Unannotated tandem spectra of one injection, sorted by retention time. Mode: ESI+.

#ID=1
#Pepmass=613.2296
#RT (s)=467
m/z & 相対強度 \\
130.0852 & 7 \\
262.0749 & 7 \\
280.0815 & 9 \\
383.1238 & 8 \\
400.1535 & 10 \\
414.1649 & 9 \\
429.1862 & 7 \\
442.1664 & 9 \\
456.1873 & 11 \\
481.1455 & 8 \\
497.1745 & 7 \\
504.1724 & 22 \\
539.1953 & 35 \\
540.1974 & 23 \\
541.1885 & 11 \\
557.2119 & 8 \\
569.1454 & 12 \\
585.2352 & 94 \\
586.2391 & 43 \\
587.2311 & 23 \\
611.2712 & 12 \\
613.2308 & 100 \\

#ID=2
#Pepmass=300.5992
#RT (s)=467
m/z & 相対強度 \\
95.0834 & 9 \\
109.0992 & 13 \\
142.0582 & 7 \\
145.0990 & 11 \\
159.0387 & 7 \\
175.0429 & 6 \\
177.0480 & 10 \\
181.0636 & 8 \\
181.1254 & 11 \\
187.0348 & 8 \\
201.1632 & 20 \\
209.1174 & 10 \\
231.1016 & 6 \\
245.0851 & 6 \\
258.0546 & 11 \\
262.0747 & 43 \\
264.0792 & 7 \\
271.0837 & 27 \\
272.0592 & 7 \\
280.0836 & 33 \\
283.0613 & 5 \\
289.0902 & 100 \\

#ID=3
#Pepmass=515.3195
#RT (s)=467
m/z & 相対強度 \\
132.0540 & 6 \\
133.0550 & 6 \\
155.0803 & 6 \\
165.0531 & 7 \\
189.0551 & 10 \\
196.0892 & 7 \\
219.0616 & 12 \\
257.2614 & 7 \\
259.0999 & 25 \\
266.1626 & 6 \\
270.1153 & 7 \\
283.2687 & 7 \\
286.1595 & 7 \\
300.0314 & 9 \\
340.2897 & 12 \\
346.1520 & 6 \\
353.2161 & 7 \\
411.0905 & 7 \\
421.1666 & 6 \\
513.2541 & 9 \\
513.3513 & 8 \\
515.3192 & 100 \\

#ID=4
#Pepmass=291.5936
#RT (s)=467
m/z & 相対強度 \\
133.0835 & 9 \\
139.0742 & 9 \\
165.0712 & 11 \\
181.0674 & 10 \\
185.0540 & 16 \\
186.0505 & 12 \\
189.0559 & 9 \\
201.0819 & 13 \\
211.0687 & 11 \\
246.0611 & 9 \\
247.0313 & 12 \\
250.9875 & 10 \\
251.0670 & 100 \\
252.0786 & 14 \\
262.0759 & 45 \\
266.0743 & 12 \\
269.0793 & 15 \\
270.0795 & 10 \\
271.0822 & 10 \\
272.0716 & 13 \\
273.1341 & 13 \\
289.0930 & 21 \\

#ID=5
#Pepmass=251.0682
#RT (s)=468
m/z & 相対強度 \\
79.0514 & 5 \\
120.0887 & 7 \\
121.1042 & 5 \\
135.0746 & 4 \\
139.0089 & 4 \\
152.9471 & 4 \\
164.9823 & 3 \\
176.9601 & 3 \\
178.0557 & 5 \\
186.1055 & 4 \\
190.1171 & 4 \\
194.1039 & 3 \\
195.0648 & 7 \\
200.0402 & 6 \\
217.1024 & 7 \\
220.1099 & 11 \\
225.1926 & 5 \\
229.0837 & 4 \\
232.1356 & 4 \\
236.0887 & 6 \\
242.0127 & 4 \\
251.0661 & 100 \\

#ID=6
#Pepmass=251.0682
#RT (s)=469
m/z & 相対強度 \\
105.0349 & 7 \\
109.1012 & 8 \\
123.1168 & 8 \\
134.0655 & 6 \\
146.0846 & 9 \\
153.0266 & 9 \\
153.0428 & 11 \\
163.0768 & 7 \\
183.0607 & 9 \\
191.0688 & 5 \\
193.0996 & 6 \\
193.2285 & 7 \\
194.0125 & 6 \\
195.0638 & 7 \\
197.0944 & 8 \\
203.1121 & 8 \\
206.1124 & 9 \\
228.9196 & 6 \\
242.0966 & 5 \\
247.0148 & 7 \\
249.1786 & 5 \\
251.0699 & 100 \\

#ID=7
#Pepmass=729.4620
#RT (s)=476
m/z & 相対強度 \\
107.0851 & 6 \\
141.0225 & 24 \\
159.0331 & 32 \\
163.1487 & 20 \\
177.0426 & 24 \\
195.0536 & 9 \\
199.0645 & 12 \\
203.1798 & 7 \\
217.0750 & 17 \\
235.0846 & 10 \\
279.1132 & 10 \\
305.1410 & 7 \\
319.1431 & 12 \\
323.1518 & 10 \\
361.2050 & 28 \\
379.2158 & 100 \\
380.2248 & 21 \\
397.2249 & 6 \\
407.2126 & 7 \\
463.2787 & 8 \\
481.2855 & 16 \\
581.3895 & 9 \\

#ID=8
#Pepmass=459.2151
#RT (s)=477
m/z & 相対強度 \\
95.0832 & 6 \\
109.1004 & 9 \\
141.0236 & 7 \\
159.0320 & 9 \\
163.1468 & 8 \\
177.0420 & 6 \\
203.1789 & 9 \\
229.0842 & 17 \\
230.0874 & 6 \\
319.0929 & 16 \\
379.2151 & 13 \\
387.1530 & 8 \\
399.1946 & 32 \\
400.1958 & 10 \\
409.1771 & 7 \\
423.1829 & 7 \\
427.1867 & 39 \\
428.1954 & 16 \\
441.2076 & 100 \\
442.2109 & 67 \\
443.2103 & 12 \\
459.2113 & 53 \\

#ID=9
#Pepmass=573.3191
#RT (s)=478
m/z & 相対強度 \\
81.0313 & 41 \\
82.0339 & 10 \\
125.0573 & 36 \\
147.1169 & 8 \\
179.1080 & 6 \\
203.0764 & 9 \\
203.1809 & 13 \\
218.9941 & 8 \\
243.1739 & 13 \\
244.1725 & 9 \\
245.0773 & 8 \\
257.0832 & 9 \\
311.1355 & 11 \\
313.1441 & 8 \\
341.0958 & 7 \\
345.2420 & 100 \\
346.2488 & 22 \\
347.2496 & 7 \\
349.1419 & 20 \\
441.1168 & 8 \\
497.1526 & 8 \\
537.2468 & 17 \\

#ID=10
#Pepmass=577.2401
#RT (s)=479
m/z & 相対強度 \\
81.0298 & 4 \\
125.0570 & 7 \\
203.0707 & 4 \\
243.1701 & 9 \\
245.0802 & 4 \\
333.2808 & 3 \\
335.1320 & 11 \\
345.2395 & 7 \\
346.2487 & 8 \\
349.1440 & 27 \\
350.1436 & 6 \\
373.0862 & 3 \\
501.2406 & 3 \\
507.2384 & 18 \\
522.1214 & 4 \\
522.2144 & 4 \\
531.3777 & 4 \\
537.2529 & 28 \\
538.2480 & 6 \\
539.2491 & 3 \\
547.1993 & 3 \\
577.2398 & 100 \\

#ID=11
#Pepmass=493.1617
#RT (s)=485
m/z & 相対強度 \\
137.0574 & 11 \\
140.0691 & 13 \\
145.0998 & 15 \\
147.1168 & 18 \\
229.0825 & 23 \\
251.0668 & 24 \\
261.2137 & 11 \\
265.0817 & 100 \\
266.0868 & 27 \\
267.0993 & 22 \\
269.0590 & 11 \\
273.0971 & 11 \\
318.1831 & 18 \\
333.3135 & 14 \\
372.2467 & 11 \\
375.2489 & 16 \\
393.1235 & 11 \\
469.0924 & 12 \\
474.1977 & 13 \\
490.2153 & 11 \\
491.2693 & 14 \\
491.3262 & 27 \\

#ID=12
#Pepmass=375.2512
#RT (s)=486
m/z & 相対強度 \\
97.0975 & 4 \\
107.0873 & 4 \\
118.0761 & 5 \\
121.1004 & 4 \\
149.0147 & 9 \\
161.0610 & 5 \\
163.1512 & 5 \\
165.0531 & 4 \\
182.1069 & 4 \\
225.0150 & 4 \\
271.0807 & 7 \\
311.7003 & 6 \\
314.0786 & 6 \\
316.0899 & 4 \\
317.1955 & 4 \\
318.0952 & 6 \\
326.7997 & 5 \\
342.0802 & 6 \\
344.0815 & 4 \\
370.0357 & 4 \\
373.1272 & 27 \\
375.2532 & 100 \\

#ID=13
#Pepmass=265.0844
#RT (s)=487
m/z & 相対強度 \\
109.1013 & 16 \\
159.0325 & 43 \\
171.8989 & 10 \\
193.0802 & 10 \\
195.0538 & 18 \\
201.1019 & 13 \\
205.0846 & 16 \\
209.0788 & 15 \\
210.0662 & 15 \\
212.0051 & 25 \\
216.9540 & 15 \\
221.0838 & 10 \\
252.0860 & 11 \\
262.1408 & 19 \\
263.1958 & 11 \\
263.2276 & 16 \\
265.0877 & 100 \\

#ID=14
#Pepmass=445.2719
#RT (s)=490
m/z & 相対強度 \\
98.9838 & 18 \\
123.0765 & 7 \\
123.1175 & 4 \\
127.0161 & 7 \\
133.1025 & 6 \\
137.0013 & 6 \\
155.0097 & 54 \\
158.0637 & 4 \\
183.0427 & 100 \\
184.0472 & 9 \\
200.9846 & 4 \\
217.1577 & 5 \\
245.2241 & 8 \\
263.2405 & 4 \\
322.1721 & 4 \\
335.1881 & 5 \\
375.2542 & 23 \\
402.1967 & 4 \\
427.2524 & 5 \\
443.2223 & 7 \\
443.2710 & 10 \\
445.2759 & 8 \\

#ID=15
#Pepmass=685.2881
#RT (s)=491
m/z & 相対強度 \\
447.2183 & 11 \\
460.2209 & 7 \\
475.2142 & 7 \\
493.2236 & 11 \\
507.2323 & 7 \\
516.2166 & 17 \\
517.2175 & 9 \\
518.2256 & 7 \\
535.2084 & 8 \\
545.2570 & 7 \\
549.2514 & 8 \\
563.2260 & 11 \\
573.2438 & 14 \\
579.2331 & 12 \\
591.2621 & 49 \\
592.2632 & 21 \\
593.2544 & 10 \\
611.2592 & 9 \\
623.2909 & 24 \\
624.2906 & 14 \\
639.2428 & 10 \\
685.2863 & 100 \\

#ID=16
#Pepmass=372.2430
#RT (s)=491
m/z & 相対強度 \\
79.0525 & 5 \\
81.0715 & 4 \\
95.0841 & 5 \\
109.1001 & 8 \\
131.0010 & 10 \\
135.1161 & 6 \\
142.1595 & 9 \\
143.1582 & 5 \\
149.0128 & 4 \\
196.1093 & 11 \\
205.1130 & 6 \\
242.1355 & 4 \\
243.2130 & 7 \\
245.1201 & 4 \\
261.2218 & 13 \\
317.1822 & 11 \\
318.1835 & 5 \\
335.1865 & 8 \\
335.2610 & 5 \\
349.2747 & 5 \\
370.3728 & 19 \\
372.2427 & 100 \\

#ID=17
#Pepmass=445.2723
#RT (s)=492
m/z & 相対強度 \\
83.0490 & 3 \\
89.0583 & 4 \\
90.9774 & 4 \\
98.9848 & 10 \\
119.0188 & 3 \\
147.1138 & 7 \\
155.0098 & 22 \\
163.1500 & 4 \\
165.1711 & 4 \\
182.9569 & 3 \\
183.0432 & 100 \\
184.0420 & 3 \\
189.0559 & 3 \\
229.0800 & 3 \\
274.1734 & 3 \\
375.2543 & 8 \\
392.0713 & 3 \\
403.1919 & 3 \\
421.2426 & 3 \\
425.3338 & 3 \\
443.2283 & 5 \\
443.2767 & 9 \\

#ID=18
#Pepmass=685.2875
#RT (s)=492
m/z & 相対強度 \\
459.2215 & 5 \\
460.2389 & 6 \\
461.2007 & 5 \\
475.2210 & 9 \\
493.2308 & 10 \\
516.2167 & 19 \\
517.2255 & 8 \\
518.2239 & 6 \\
536.2468 & 6 \\
538.2064 & 5 \\
545.2510 & 8 \\
562.2183 & 6 \\
573.2455 & 10 \\
579.2288 & 18 \\
591.2650 & 37 \\
592.2629 & 12 \\
623.2859 & 23 \\
624.2940 & 8 \\
667.2706 & 7 \\
682.2838 & 6 \\
683.2898 & 5 \\
685.2867 & 100 \\

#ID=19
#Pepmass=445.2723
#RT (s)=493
m/z & 相対強度 \\
80.0555 & 3 \\
89.0587 & 4 \\
98.9837 & 4 \\
99.1172 & 4 \\
137.1347 & 4 \\
155.0122 & 14 \\
166.0883 & 3 \\
173.0970 & 4 \\
183.0433 & 100 \\
184.0481 & 6 \\
185.0452 & 3 \\
199.1287 & 4 \\
210.1216 & 6 \\
245.2251 & 4 \\
263.2401 & 9 \\
351.2072 & 3 \\
403.1953 & 3 \\
428.3599 & 3 \\
435.1519 & 4 \\
443.2212 & 5 \\
443.2785 & 9 \\
443.3146 & 6 \\

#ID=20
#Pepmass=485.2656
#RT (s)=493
m/z & 相対強度 \\
95.0861 & 2 \\
123.1187 & 2 \\
148.9968 & 11 \\
176.9930 & 2 \\
188.0709 & 2 \\
189.0553 & 16 \\
190.0575 & 2 \\
203.0699 & 5 \\
223.0322 & 3 \\
227.0741 & 2 \\
230.0908 & 2 \\
243.1007 & 8 \\
244.1044 & 2 \\
259.0998 & 4 \\
283.1389 & 3 \\
309.1461 & 3 \\
310.1507 & 2 \\
337.2777 & 4 \\
363.0854 & 3 \\
377.2668 & 2 \\
378.2696 & 1 \\
485.2685 & 100 \\

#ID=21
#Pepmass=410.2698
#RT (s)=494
m/z & 相対強度 \\
86.0224 & 6 \\
95.0862 & 3 \\
105.0684 & 5 \\
107.0500 & 4 \\
120.0923 & 2 \\
121.0285 & 28 \\
121.1032 & 2 \\
122.0313 & 3 \\
131.0833 & 3 \\
135.1194 & 2 \\
157.1018 & 2 \\
162.0572 & 4 \\
164.0695 & 10 \\
180.0672 & 75 \\
181.0673 & 10 \\
182.0691 & 2 \\
221.1539 & 7 \\
229.0833 & 2 \\
248.1280 & 10 \\
342.2081 & 3 \\
349.1398 & 2 \\
410.2700 & 100 \\

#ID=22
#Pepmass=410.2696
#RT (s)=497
m/z & 相対強度 \\
119.0913 & 14 \\
121.0282 & 21 \\
121.0611 & 13 \\
121.1057 & 18 \\
133.0781 & 12 \\
150.0926 & 13 \\
151.0907 & 11 \\
164.0673 & 16 \\
175.0477 & 25 \\
180.0648 & 41 \\
181.0744 & 12 \\
201.1634 & 11 \\
221.1496 & 22 \\
229.0824 & 12 \\
239.0060 & 11 \\
251.1222 & 19 \\
350.1481 & 11 \\
369.1895 & 11 \\
387.2382 & 11 \\
401.2123 & 11 \\
408.1977 & 15 \\
410.2687 & 100 \\

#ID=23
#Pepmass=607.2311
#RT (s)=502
m/z & 相対強度 \\
147.1146 & 3 \\
189.0547 & 4 \\
282.0869 & 4 \\
345.2392 & 10 \\
346.2446 & 8 \\
349.1485 & 17 \\
365.1346 & 82 \\
366.1353 & 14 \\
377.1214 & 3 \\
377.2464 & 3 \\
385.1168 & 6 \\
485.1853 & 3 \\
491.1342 & 3 \\
505.1702 & 11 \\
506.1666 & 4 \\
519.2301 & 4 \\
547.2426 & 3 \\
549.2290 & 4 \\
582.1052 & 4 \\
605.2532 & 4 \\
605.4357 & 3 \\
607.2325 & 100 \\

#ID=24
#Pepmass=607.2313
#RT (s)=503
m/z & 相対強度 \\
109.1023 & 5 \\
121.0262 & 3 \\
125.0586 & 5 \\
147.1152 & 4 \\
189.0482 & 4 \\
211.0383 & 3 \\
243.1738 & 5 \\
301.0673 & 4 \\
327.1551 & 3 \\
345.0556 & 4 \\
345.2380 & 12 \\
349.1448 & 16 \\
354.1346 & 4 \\
365.1373 & 68 \\
366.1382 & 18 \\
381.2180 & 4 \\
419.1842 & 4 \\
433.2098 & 4 \\
485.1964 & 4 \\
505.1600 & 8 \\
506.1685 & 4 \\
607.2313 & 100 \\

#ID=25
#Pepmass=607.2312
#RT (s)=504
m/z & 相対強度 \\
189.0545 & 7 \\
215.0619 & 8 \\
215.0778 & 8 \\
275.0766 & 7 \\
281.0663 & 7 \\
282.0784 & 7 \\
301.0700 & 18 \\
345.2422 & 22 \\
346.2555 & 19 \\
347.2584 & 13 \\
348.2563 & 7 \\
349.1432 & 28 \\
350.1464 & 8 \\
351.2460 & 17 \\
365.1348 & 73 \\
366.1390 & 15 \\
427.2163 & 7 \\
447.2147 & 8 \\
491.2028 & 7 \\
505.1597 & 13 \\
604.2602 & 6 \\
607.2331 & 100 \\

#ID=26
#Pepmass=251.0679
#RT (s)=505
m/z & 相対強度 \\
113.9639 & 9 \\
121.0604 & 9 \\
161.0372 & 6 \\
178.0089 & 11 \\
182.0647 & 6 \\
192.0026 & 8 \\
200.9554 & 12 \\
210.8370 & 9 \\
213.0643 & 15 \\
224.9281 & 10 \\
229.1094 & 7 \\
239.0945 & 7 \\
245.1048 & 8 \\
251.0660 & 100 \\

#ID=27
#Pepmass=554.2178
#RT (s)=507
m/z & 相対強度 \\
123.0418 & 2 \\
201.0546 & 3 \\
240.0606 & 3 \\
242.0471 & 2 \\
252.0629 & 2 \\
265.1075 & 3 \\
267.0526 & 4 \\
278.0859 & 2 \\
280.0625 & 9 \\
283.0481 & 3 \\
284.0544 & 5 \\
292.1002 & 2 \\
294.0753 & 3 \\
308.0555 & 7 \\
310.1084 & 49 \\
311.1077 & 7 \\
323.1497 & 2 \\
338.1019 & 39 \\
339.1070 & 9 \\
340.1211 & 3 \\
536.2072 & 4 \\
554.2166 & 100 \\

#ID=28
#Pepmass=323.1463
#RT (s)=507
m/z & 相対強度 \\
91.0575 & 5 \\
133.1002 & 5 \\
183.0785 & 5 \\
199.0499 & 6 \\
201.1261 & 5 \\
208.0463 & 5 \\
223.0714 & 6 \\
247.0694 & 7 \\
253.0846 & 8 \\
271.0840 & 8 \\
271.1066 & 7 \\
273.1731 & 5 \\
280.1449 & 5 \\
281.0801 & 43 \\
285.1234 & 6 \\
289.0833 & 5 \\
297.0879 & 5 \\
299.0940 & 6 \\
301.1462 & 5 \\
305.1393 & 5 \\
321.2400 & 19 \\
323.1483 & 100 \\

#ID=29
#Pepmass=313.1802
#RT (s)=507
m/z & 相対強度 \\
84.9612 & 7 \\
141.0691 & 7 \\
151.1138 & 5 \\
161.0617 & 27 \\
173.0579 & 6 \\
175.0709 & 9 \\
187.0741 & 11 \\
189.0558 & 100 \\
190.0592 & 8 \\
201.0531 & 31 \\
202.0956 & 5 \\
215.0713 & 31 \\
225.0472 & 5 \\
227.1105 & 7 \\
229.0867 & 6 \\
243.0747 & 7 \\
245.1120 & 6 \\
257.1168 & 81 \\
258.1271 & 10 \\
288.0069 & 5 \\
297.7087 & 5 \\
313.1830 & 88 \\

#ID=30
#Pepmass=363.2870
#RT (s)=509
m/z & 相対強度 \\
97.1002 & 23 \\
128.0605 & 15 \\
136.0616 & 11 \\
139.0107 & 13 \\
157.0655 & 14 \\
191.1661 & 18 \\
199.1463 & 17 \\
228.1261 & 12 \\
237.0406 & 13 \\
306.2434 & 12 \\
307.1511 & 12 \\
309.0830 & 12 \\
315.2042 & 19 \\
316.0763 & 17 \\
320.0095 & 13 \\
321.0334 & 15 \\
323.2626 & 16 \\
330.0283 & 19 \\
361.1431 & 19 \\
361.2337 & 18 \\
361.2626 & 20 \\
363.2840 & 100 \\

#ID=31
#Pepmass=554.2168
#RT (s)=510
m/z & 相対強度 \\
123.0418 & 7 \\
137.0548 & 11 \\
165.0355 & 6 \\
238.0835 & 6 \\
267.0526 & 11 \\
277.1368 & 7 \\
280.0634 & 8 \\
284.0529 & 7 \\
292.0948 & 12 \\
293.0738 & 7 \\
298.0683 & 7 \\
310.1100 & 70 \\
311.1105 & 16 \\
311.1562 & 7 \\
338.1024 & 98 \\
339.1006 & 10 \\
339.1170 & 10 \\
340.1166 & 6 \\
346.1366 & 5 \\
536.3658 & 6 \\
538.3722 & 6 \\
554.2158 & 100 \\

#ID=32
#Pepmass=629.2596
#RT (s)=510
m/z & 相対強度 \\
166.0488 & 12 \\
229.0846 & 12 \\
354.1329 & 16 \\
373.1845 & 10 \\
395.1969 & 13 \\
403.1873 & 24 \\
416.2208 & 10 \\
455.2433 & 14 \\
456.2343 & 11 \\
468.2123 & 11 \\
489.2248 & 12 \\
523.2307 & 10 \\
525.2524 & 21 \\
526.2505 & 12 \\
558.2641 & 10 \\
561.3375 & 11 \\
585.2756 & 39 \\
586.2841 & 16 \\
626.2584 & 15 \\
626.3032 & 12 \\
627.2775 & 16 \\
629.2626 & 100 \\

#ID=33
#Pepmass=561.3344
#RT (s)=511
m/z & 相対強度 \\
79.0533 & 3 \\
82.9462 & 3 \\
191.0338 & 4 \\
223.1504 & 3 \\
229.0900 & 4 \\
239.1179 & 4 \\
254.1219 & 5 \\
278.0928 & 4 \\
278.1469 & 3 \\
284.0767 & 3 \\
329.1981 & 4 \\
335.1109 & 5 \\
367.1596 & 4 \\
406.1247 & 5 \\
447.1584 & 3 \\
448.6657 & 4 \\
449.1943 & 5 \\
455.2504 & 4 \\
471.2829 & 4 \\
543.3181 & 5 \\
558.2880 & 4 \\
561.3359 & 100 \\

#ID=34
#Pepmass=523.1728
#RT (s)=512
m/z & 相対強度 \\
170.1099 & 8 \\
247.0985 & 9 \\
248.0960 & 8 \\
265.0845 & 29 \\
266.0955 & 8 \\
267.1049 & 8 \\
271.0880 & 9 \\
281.0761 & 16 \\
285.0751 & 8 \\
299.0756 & 11 \\
311.1065 & 9 \\
318.1617 & 8 \\
340.1214 & 11 \\
389.1305 & 11 \\
403.1827 & 8 \\
427.1253 & 12 \\
438.1526 & 10 \\
471.8246 & 8 \\
481.3727 & 13 \\
521.2038 & 9 \\
521.3631 & 25 \\
523.1736 & 100 \\

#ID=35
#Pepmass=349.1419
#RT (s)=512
m/z & 相対強度 \\
87.0469 & 13 \\
99.9873 & 14 \\
121.0996 & 15 \\
132.0865 & 10 \\
145.0474 & 12 \\
175.0420 & 11 \\
181.0841 & 11 \\
193.1586 & 15 \\
227.0720 & 12 \\
244.1693 & 11 \\
245.0802 & 19 \\
262.1131 & 11 \\
263.0592 & 11 \\
267.0556 & 11 \\
270.1715 & 14 \\
318.2005 & 17 \\
324.0929 & 15 \\
334.1004 & 13 \\
336.1303 & 10 \\
342.1015 & 19 \\
347.2169 & 47 \\
349.1463 & 100 \\

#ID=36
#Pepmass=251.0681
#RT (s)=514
m/z & 相対強度 \\
111.1130 & 11 \\
135.1145 & 11 \\
137.0550 & 11 \\
140.9815 & 7 \\
142.1337 & 5 \\
161.1241 & 6 \\
166.0886 & 18 \\
191.0981 & 8 \\
192.0450 & 7 \\
195.0630 & 12 \\
197.0572 & 9 \\
226.9969 & 10 \\
229.1536 & 11 \\
246.0997 & 34 \\
249.0985 & 10 \\
249.1306 & 8 \\
251.0695 & 100 \\

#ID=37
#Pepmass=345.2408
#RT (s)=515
m/z & 相対強度 \\
81.0312 & 41 \\
116.0679 & 14 \\
124.1193 & 11 \\
125.0578 & 15 \\
159.0307 & 13 \\
193.0139 & 11 \\
204.1927 & 16 \\
211.0638 & 22 \\
243.1702 & 40 \\
261.1613 & 12 \\
264.1564 & 13 \\
280.1268 & 10 \\
294.0477 & 12 \\
296.1318 & 13 \\
297.1233 & 12 \\
303.0553 & 15 \\
311.9510 & 15 \\
327.1929 & 12 \\
330.1527 & 12 \\
342.1324 & 11 \\
343.1808 & 13 \\
345.2457 & 100 \\

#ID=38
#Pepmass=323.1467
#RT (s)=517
m/z & 相対強度 \\
109.0987 & 5 \\
130.9999 & 5 \\
131.0835 & 5 \\
157.0161 & 6 \\
182.0729 & 5 \\
189.0755 & 6 \\
211.0721 & 10 \\
212.0851 & 7 \\
215.0364 & 10 \\
225.0933 & 5 \\
239.0703 & 16 \\
241.0471 & 6 \\
253.0473 & 5 \\
255.0691 & 5 \\
265.2488 & 5 \\
276.0638 & 5 \\
280.1837 & 7 \\
281.0768 & 46 \\
282.0833 & 22 \\
293.2098 & 6 \\
299.0845 & 12 \\
323.1486 & 100 \\

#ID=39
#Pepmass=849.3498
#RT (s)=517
m/z & 相対強度 \\
249.1007 & 3 \\
377.2723 & 5 \\
445.1924 & 3 \\
459.1844 & 5 \\
472.1840 & 3 \\
501.2249 & 5 \\
502.1986 & 4 \\
503.2074 & 5 \\
529.2242 & 7 \\
531.2408 & 11 \\
547.2338 & 32 \\
548.2343 & 14 \\
549.2389 & 3 \\
557.2116 & 4 \\
575.2304 & 35 \\
576.2311 & 15 \\
595.3972 & 4 \\
607.2551 & 100 \\
608.2587 & 33 \\
609.2618 & 10 \\
610.2635 & 4 \\
849.3494 & 14 \\

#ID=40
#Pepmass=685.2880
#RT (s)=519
m/z & 相対強度 \\
161.1321 & 5 \\
287.0518 & 5 \\
313.2742 & 6 \\
319.1990 & 6 \\
337.2045 & 9 \\
349.1727 & 5 \\
378.2152 & 5 \\
379.2593 & 10 \\
380.2626 & 5 \\
408.1987 & 6 \\
408.2240 & 6 \\
409.2151 & 5 \\
454.2377 & 7 \\
481.1203 & 5 \\
504.7718 & 7 \\
519.2033 & 5 \\
569.2473 & 16 \\
570.2559 & 5 \\
579.2222 & 8 \\
597.2292 & 7 \\
621.2384 & 6 \\
685.2858 & 100 \\

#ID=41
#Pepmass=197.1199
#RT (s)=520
m/z & 相対強度 \\
81.0680 & 53 \\
82.9817 & 12 \\
93.0684 & 13 \\
97.0687 & 15 \\
123.1159 & 14 \\
129.0285 & 13 \\
131.0027 & 56 \\
133.1023 & 33 \\
143.0214 & 13 \\
149.0116 & 100 \\
161.0362 & 13 \\
163.0301 & 15 \\
167.0260 & 32 \\
170.0397 & 50 \\
172.0315 & 15 \\
175.1427 & 13 \\
182.0508 & 56 \\
184.0457 & 13 \\
185.0442 & 12 \\
193.0580 & 16 \\
193.1634 & 13 \\
197.1181 & 13 \\

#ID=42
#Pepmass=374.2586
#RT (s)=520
m/z & 相対強度 \\
131.0010 & 20 \\
149.0110 & 12 \\
150.0160 & 11 \\
168.0294 & 8 \\
175.1486 & 9 \\
176.9433 & 10 \\
203.1042 & 8 \\
206.1275 & 19 \\
213.1693 & 9 \\
221.1008 & 11 \\
233.0739 & 8 \\
243.1420 & 26 \\
286.0666 & 9 \\
319.1931 & 18 \\
336.8831 & 10 \\
337.2026 & 42 \\
337.2749 & 8 \\
339.2010 & 9 \\
343.0820 & 15 \\
355.1630 & 8 \\
355.2221 & 10 \\
374.2590 & 100 \\

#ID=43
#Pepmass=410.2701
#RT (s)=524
m/z & 相対強度 \\
96.0840 & 3 \\
121.0280 & 92 \\
122.0319 & 9 \\
133.0933 & 2 \\
152.1057 & 6 \\
164.0688 & 5 \\
173.0315 & 4 \\
180.0668 & 31 \\
222.1483 & 3 \\
222.1850 & 4 \\
248.1337 & 8 \\
319.1929 & 3 \\
325.1473 & 4 \\
342.1996 & 4 \\
343.2014 & 2 \\
360.1467 & 3 \\
365.1705 & 6 \\
366.1775 & 2 \\
381.2090 & 7 \\
387.2234 & 4 \\
408.2092 & 3 \\
410.2683 & 100 \\

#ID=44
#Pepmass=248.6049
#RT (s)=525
m/z & 相対強度 \\
123.0461 & 14 \\
134.0488 & 14 \\
137.0267 & 15 \\
148.9915 & 15 \\
154.9622 & 18 \\
160.0645 & 15 \\
173.0466 & 22 \\
173.0801 & 17 \\
175.0060 & 17 \\
188.0633 & 21 \\
192.0715 & 15 \\
193.0709 & 16 \\
196.0808 & 21 \\
200.0608 & 34 \\
213.1345 & 18 \\
219.0897 & 15 \\
223.0502 & 17 \\
228.0941 & 86 \\
229.1087 & 13 \\
237.0980 & 100 \\
243.0952 & 20 \\
246.9890 & 14 \\

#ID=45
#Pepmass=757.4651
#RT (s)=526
m/z & 相対強度 \\
313.1438 & 2 \\
325.1431 & 4 \\
339.1591 & 4 \\
353.2100 & 3 \\
377.2664 & 56 \\
378.2714 & 13 \\
381.2065 & 45 \\
382.2096 & 10 \\
403.1883 & 100 \\
404.1926 & 28 \\
405.1956 & 4 \\
409.1856 & 10 \\
409.6834 & 3 \\
577.3159 & 7 \\
577.8187 & 7 \\
578.3161 & 3 \\

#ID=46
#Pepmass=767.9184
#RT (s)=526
m/z & 相対強度 \\
123.1173 & 9 \\
369.0959 & 10 \\
381.2057 & 24 \\
382.2132 & 19 \\
383.2134 & 14 \\
384.2177 & 15 \\
391.2468 & 29 \\
400.1819 & 12 \\
400.6811 & 21 \\
401.1827 & 10 \\
403.1905 & 9 \\
409.1835 & 100 \\
409.6874 & 38 \\
410.1885 & 10 \\
418.1904 & 22 \\
577.3157 & 41 \\
577.8185 & 35 \\
578.3332 & 14 \\
578.8229 & 12 \\
590.2767 & 88 \\
590.7805 & 71 \\
591.2821 & 36 \\

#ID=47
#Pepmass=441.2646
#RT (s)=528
m/z & 相対強度 \\
95.0845 & 5 \\
97.1017 & 2 \\
98.9837 & 14 \\
109.1020 & 4 \\
127.0164 & 11 \\
133.1028 & 4 \\
155.0101 & 28 \\
183.0418 & 100 \\
184.0429 & 3 \\
201.0521 & 8 \\
273.0813 & 2 \\
313.2745 & 98 \\
314.2785 & 25 \\
315.2831 & 5 \\
381.2126 & 2 \\
393.2310 & 3 \\
403.1870 & 11 \\
404.1934 & 3 \\
421.2734 & 8 \\
439.2465 & 3 \\
439.3510 & 4 \\
441.2680 & 35 \\

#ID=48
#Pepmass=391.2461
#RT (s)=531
m/z & 相対強度 \\
119.0867 & 3 \\
145.0453 & 4 \\
175.1513 & 3 \\
187.0466 & 4 \\
187.1459 & 5 \\
200.1512 & 3 \\
215.1480 & 3 \\
240.7746 & 4 \\
252.1236 & 4 \\
253.1583 & 3 \\
283.2063 & 3 \\
313.0714 & 9 \\
331.0840 & 5 \\
349.1468 & 20 \\
350.1480 & 6 \\
357.0922 & 5 \\
359.0699 & 4 \\
360.0772 & 4 \\
363.0265 & 4 \\
389.0771 & 5 \\
389.1202 & 26 \\
391.2461 & 100 \\

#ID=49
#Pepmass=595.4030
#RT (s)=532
m/z & 相対強度 \\
110.9760 & 2 \\
243.0890 & 3 \\
245.0985 & 2 \\
317.1791 & 100 \\
318.1808 & 17 \\
335.1906 & 60 \\
336.1902 & 14 \\
337.2030 & 4 \\
349.1529 & 2 \\
369.1340 & 3 \\

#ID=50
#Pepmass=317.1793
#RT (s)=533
m/z & 相対強度 \\
110.9730 & 26 \\
116.0041 & 14 \\
128.9852 & 17 \\
129.0676 & 19 \\
163.0909 & 16 \\
201.0274 & 18 \\
201.0735 & 14 \\
212.0619 & 16 \\
220.1248 & 16 \\
223.0634 & 16 \\
226.0589 & 17 \\
241.1433 & 18 \\
251.1101 & 20 \\
259.0880 & 23 \\
259.1119 & 20 \\
270.1435 & 14 \\
289.2249 & 16 \\
294.0354 & 16 \\
296.0939 & 35 \\
307.1590 & 22 \\
315.1364 & 20 \\
317.1778 & 100 \\

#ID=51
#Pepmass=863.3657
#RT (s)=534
m/z & 相対強度 \\
139.0717 & 6 \\
224.1271 & 6 \\
247.1626 & 6 \\
251.1191 & 6 \\
364.1495 & 6 \\
382.0580 & 6 \\
431.1866 & 6 \\
488.2201 & 6 \\
503.2456 & 7 \\
532.2428 & 9 \\
547.2312 & 51 \\
548.2393 & 22 \\
549.2446 & 8 \\
561.2125 & 6 \\
575.2321 & 43 \\
607.2580 & 11 \\
608.2568 & 7 \\
621.2770 & 100 \\
622.2742 & 29 \\
623.2724 & 6 \\
861.3589 & 6 \\
863.3569 & 24 \\

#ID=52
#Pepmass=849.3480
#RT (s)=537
m/z & 相対強度 \\
213.0562 & 17 \\
395.1803 & 12 \\
400.1678 & 10 \\
459.2219 & 11 \\
475.2104 & 9 \\
491.2517 & 9 \\
509.3318 & 11 \\
527.1949 & 10 \\
547.2489 & 12 \\
557.2117 & 13 \\
575.2298 & 25 \\
583.1927 & 10 \\
605.2408 & 53 \\
606.2424 & 10 \\
607.2521 & 100 \\
608.2594 & 43 \\
621.2582 & 11 \\
808.0062 & 23 \\
845.4910 & 13 \\
846.4796 & 18 \\
847.3246 & 30 \\
849.3580 & 18 \\

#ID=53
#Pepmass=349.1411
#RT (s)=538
m/z & 相対強度 \\
82.9432 & 11 \\
109.1014 & 10 \\
141.0899 & 7 \\
178.0169 & 9 \\
191.1445 & 8 \\
195.0078 & 7 \\
209.0206 & 9 \\
209.1203 & 8 \\
213.1325 & 6 \\
239.1042 & 7 \\
245.0780 & 6 \\
257.2348 & 8 \\
259.1038 & 8 \\
259.9301 & 7 \\
268.0433 & 12 \\
277.0744 & 8 \\
291.1603 & 8 \\
320.1716 & 9 \\
323.1223 & 7 \\
331.2057 & 7 \\
347.2828 & 8 \\
349.1438 & 100 \\

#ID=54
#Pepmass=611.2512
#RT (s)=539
m/z & 相対強度 \\
301.0673 & 6 \\
350.1411 & 6 \\
395.2289 & 5 \\
437.2002 & 7 \\
437.2319 & 9 \\
439.2139 & 8 \\
449.2368 & 6 \\
453.2303 & 10 \\
454.2334 & 7 \\
465.2333 & 5 \\
479.2151 & 7 \\
482.2262 & 5 \\
493.2265 & 6 \\
494.2312 & 10 \\
510.2295 & 15 \\
567.2590 & 7 \\
569.2419 & 63 \\
570.2466 & 25 \\
571.2437 & 7 \\
608.2627 & 29 \\
609.2667 & 15 \\
611.2534 & 100 \\

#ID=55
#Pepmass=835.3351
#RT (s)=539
m/z & 相対強度 \\
213.0553 & 26 \\
239.1493 & 7 \\
447.2257 & 11 \\
448.2249 & 6 \\
458.2130 & 8 \\
459.1969 & 6 \\
459.2304 & 7 \\
475.2162 & 15 \\
476.2141 & 6 \\
503.2054 & 8 \\
505.2260 & 6 \\
509.1954 & 6 \\
519.2380 & 7 \\
531.2360 & 8 \\
535.2329 & 12 \\
547.2365 & 14 \\
548.2466 & 16 \\
575.2292 & 9 \\
607.2563 & 100 \\
608.2658 & 42 \\
609.2652 & 22 \\
835.3376 & 77 \\

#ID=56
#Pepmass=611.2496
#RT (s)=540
m/z & 相対強度 \\
349.1439 & 3 \\
393.2130 & 5 \\
409.2401 & 3 \\
437.1966 & 4 \\
449.2332 & 3 \\
451.2167 & 6 \\
453.2297 & 6 \\
465.2282 & 4 \\
467.2009 & 3 \\
494.2370 & 8 \\
495.2248 & 3 \\
510.2283 & 9 \\
535.2331 & 3 \\
548.2407 & 5 \\
567.2571 & 7 \\
568.2604 & 3 \\
569.2393 & 36 \\
570.2451 & 16 \\
571.2449 & 5 \\
608.2592 & 15 \\
609.2632 & 9 \\
611.2487 & 100 \\

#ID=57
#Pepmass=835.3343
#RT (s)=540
m/z & 相対強度 \\
213.0544 & 48 \\
214.0544 & 8 \\
431.1829 & 6 \\
461.2246 & 8 \\
475.2097 & 16 \\
475.2404 & 9 \\
476.2259 & 7 \\
487.2053 & 7 \\
502.2328 & 6 \\
505.2197 & 7 \\
531.2254 & 6 \\
532.2426 & 7 \\
535.2347 & 12 \\
536.2401 & 6 \\
547.2367 & 24 \\
548.2394 & 13 \\
575.2331 & 18 \\
607.2573 & 91 \\
608.2587 & 43 \\
609.2609 & 20 \\
803.2990 & 14 \\
835.3369 & 100 \\

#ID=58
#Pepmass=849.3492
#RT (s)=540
m/z & 相対強度 \\
459.2101 & 6 \\
460.2270 & 8 \\
475.2124 & 9 \\
486.2072 & 6 \\
487.2088 & 7 \\
501.2107 & 6 \\
502.1997 & 9 \\
503.2401 & 8 \\
519.2355 & 10 \\
529.2220 & 10 \\
531.2445 & 11 \\
547.2356 & 42 \\
548.2383 & 7 \\
549.2496 & 7 \\
557.2256 & 8 \\
575.2316 & 39 \\
576.2239 & 14 \\
607.2559 & 100 \\
608.2581 & 30 \\
609.2592 & 10 \\
847.5140 & 8 \\
849.3460 & 9 \\

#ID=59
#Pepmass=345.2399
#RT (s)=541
m/z & 相対強度 \\
81.0304 & 24 \\
81.0694 & 26 \\
121.0994 & 18 \\
125.0584 & 58 \\
127.0113 & 19 \\
136.1245 & 20 \\
143.0636 & 34 \\
157.0143 & 19 \\
181.0274 & 23 \\
193.1058 & 30 \\
203.1772 & 32 \\
217.0847 & 19 \\
242.1169 & 26 \\
243.1391 & 22 \\
243.1713 & 100 \\
244.0892 & 21 \\
285.0663 & 19 \\
301.0591 & 19 \\
323.0159 & 21 \\
331.6816 & 20 \\
341.0310 & 20 \\
345.2428 & 70 \\

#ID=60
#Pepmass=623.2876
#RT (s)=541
m/z & 相対強度 \\
421.2374 & 6 \\
422.2453 & 4 \\
433.2325 & 4 \\
461.2007 & 4 \\
462.2016 & 6 \\
463.2198 & 7 \\
475.2120 & 13 \\
476.2220 & 10 \\
477.2303 & 16 \\
478.2363 & 3 \\
489.2303 & 8 \\
535.2256 & 4 \\
550.2609 & 68 \\
551.2654 & 28 \\
552.2670 & 9 \\
555.2989 & 7 \\
577.2456 & 3 \\
579.3011 & 52 \\
580.3071 & 21 \\
581.2979 & 3 \\
621.2673 & 10 \\
623.2896 & 100 \\

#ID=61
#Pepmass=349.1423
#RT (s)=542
m/z & 相対強度 \\
101.0584 & 7 \\
123.0417 & 7 \\
129.0715 & 7 \\
130.0871 & 8 \\
135.1033 & 8 \\
136.9333 & 13 \\
143.0109 & 8 \\
149.0704 & 7 \\
181.0264 & 7 \\
246.1440 & 7 \\
298.1818 & 9 \\
303.1866 & 8 \\
307.1133 & 7 \\
315.1062 & 8 \\
319.1560 & 8 \\
324.0913 & 7 \\
327.1698 & 7 \\
329.6820 & 8 \\
338.1866 & 12 \\
339.0364 & 16 \\
347.2592 & 18 \\
349.1414 & 100 \\

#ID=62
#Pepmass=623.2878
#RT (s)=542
m/z & 相対強度 \\
143.0822 & 11 \\
181.0821 & 12 \\
203.1800 & 13 \\
265.0849 & 12 \\
367.6794 & 12 \\
391.2395 & 12 \\
434.1690 & 13 \\
462.2000 & 12 \\
463.2190 & 15 \\
465.2505 & 11 \\
475.2204 & 21 \\
477.2279 & 15 \\
489.2238 & 14 \\
503.2413 & 12 \\
550.2608 & 88 \\
551.2665 & 20 \\
565.2383 & 18 \\
579.3018 & 47 \\
607.2526 & 12 \\
621.2715 & 32 \\
621.4546 & 11 \\
623.2909 & 100 \\

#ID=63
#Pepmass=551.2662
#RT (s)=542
m/z & 相対強度 \\
239.0012 & 3 \\
323.1456 & 4 \\
323.2215 & 5 \\
391.1927 & 4 \\
405.2056 & 4 \\
406.2263 & 3 \\
420.2311 & 6 \\
422.2427 & 3 \\
433.1975 & 7 \\
434.2100 & 3 \\
445.2159 & 3 \\
449.2329 & 3 \\
460.2269 & 4 \\
461.2031 & 5 \\
503.2427 & 4 \\
521.2153 & 3 \\
521.2567 & 13 \\
522.2693 & 6 \\
533.2510 & 6 \\
534.2625 & 3 \\
549.2515 & 100 \\
551.2672 & 32 \\

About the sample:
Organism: Citrus sinensis
Acquired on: maXis 4G
Preparation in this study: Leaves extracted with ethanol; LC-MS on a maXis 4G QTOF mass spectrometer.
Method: maXis 4G LC-MS
Material: leaf
Extract: ethanol
Title: UCR citrus survivor study orchard samples 2018
Accession: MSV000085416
